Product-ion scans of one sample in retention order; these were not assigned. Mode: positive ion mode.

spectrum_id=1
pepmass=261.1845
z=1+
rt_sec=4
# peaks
261.1844:100
149.0252:19
205.1246:14
116.0545:4
121.1028:4
128.8703:4
75.0953:3
//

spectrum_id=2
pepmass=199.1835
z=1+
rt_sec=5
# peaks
199.1813:100
100.0772:84
169.0495:48
181.0859:47
83.0869:41
95.0505:41
139.0771:32
95.0868:32
81.0712:30
140.0484:30
99.0454:28
93.0713:28
107.0870:28
111.1183:27
97.1026:27
141.0563:27
111.0817:24
114.0562:23
121.1024:15
97.0659:14
135.0818:14
163.1507:11
123.0815:11
163.0770:10
79.0553:10
85.0658:9
123.0452:9
153.0927:8
181.1234:8
113.0615:8
109.0662:8
169.1783:8
109.1024:8
163.1129:7
95.0453:7
83.0826:7
//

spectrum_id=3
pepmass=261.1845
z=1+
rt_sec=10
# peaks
261.1842:100
149.0251:25
205.1228:13
116.0538:6
230.9382:5
126.0258:4
211.0551:4
98.0537:4
//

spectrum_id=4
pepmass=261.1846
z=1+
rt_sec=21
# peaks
261.1846:100
149.0252:37
205.1247:6
210.1139:6
221.0461:5
165.1936:5
97.0960:5
//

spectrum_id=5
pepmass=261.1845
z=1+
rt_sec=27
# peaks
261.1842:100
149.0254:40
205.1241:10
136.9283:5
//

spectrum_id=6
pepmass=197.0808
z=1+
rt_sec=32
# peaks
197.0784:100
137.0596:77
151.0390:73
95.0495:55
109.0650:51
87.0446:32
151.0752:32
110.0614:28
173.0120:28
99.0445:27
181.0991:26
191.0225:25
168.9973:24
153.0547:24
85.0289:23
179.0696:23
111.0441:20
79.0548:19
81.0706:19
153.1040:19
152.0834:19
125.0613:19
181.0517:18
139.0392:18
123.0806:17
139.0752:17
116.9662:17
113.9639:17
93.0704:16
165.0548:16
181.0866:16
152.0713:15
97.0650:15
140.0467:15
112.0760:15
123.0443:15
//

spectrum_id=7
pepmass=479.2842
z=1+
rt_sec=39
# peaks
237.1206:100
265.1519:64
238.1242:12
219.1102:8
266.1555:8
//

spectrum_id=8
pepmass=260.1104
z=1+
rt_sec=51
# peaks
260.1100:100
114.0916:12
233.0721:3
109.0663:3
181.0880:3
127.0770:3
229.0712:3
149.0251:2
86.0976:2
101.0722:2
215.0606:2
137.0610:2
116.0715:2
209.0837:1
244.1576:1
95.0505:1
100.0769:1
84.9610:1
97.0659:1
111.0454:1
165.0920:1
115.0958:1
81.0710:1
132.1029:1
225.1141:1
241.1576:1
227.0928:1
199.0981:1
151.0765:1
179.1080:1
153.0925:1
118.0871:1
125.0607:1
83.0503:1
128.0719:1
214.1460:1
//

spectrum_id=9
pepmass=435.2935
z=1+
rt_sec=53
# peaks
249.1569:100
209.1258:70
250.1601:17
210.1290:8
//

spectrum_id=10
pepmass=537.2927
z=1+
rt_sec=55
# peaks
311.1271:100
283.1323:32
491.2895:30
329.1377:26
301.1429:19
312.1302:18
492.2922:11
284.1355:5
//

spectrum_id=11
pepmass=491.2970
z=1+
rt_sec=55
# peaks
265.1307:100
266.1340:16
267.1302:12
249.1570:9
//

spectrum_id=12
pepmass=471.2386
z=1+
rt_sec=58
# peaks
311.1272:100
283.1323:36
329.1377:25
301.1429:22
312.1302:16
227.1750:8
284.1355:5
265.1260:4
//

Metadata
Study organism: Bike
Acquired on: Q Exactive
Preparation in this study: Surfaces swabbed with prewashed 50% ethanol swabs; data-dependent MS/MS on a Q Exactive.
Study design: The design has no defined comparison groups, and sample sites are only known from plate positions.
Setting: bike and helmet surfaces
Material: swab of bike, helmet or lock surface
Extract: 50% ethanol swab
Data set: Wide MS Course Human Habitat Group 1
Repository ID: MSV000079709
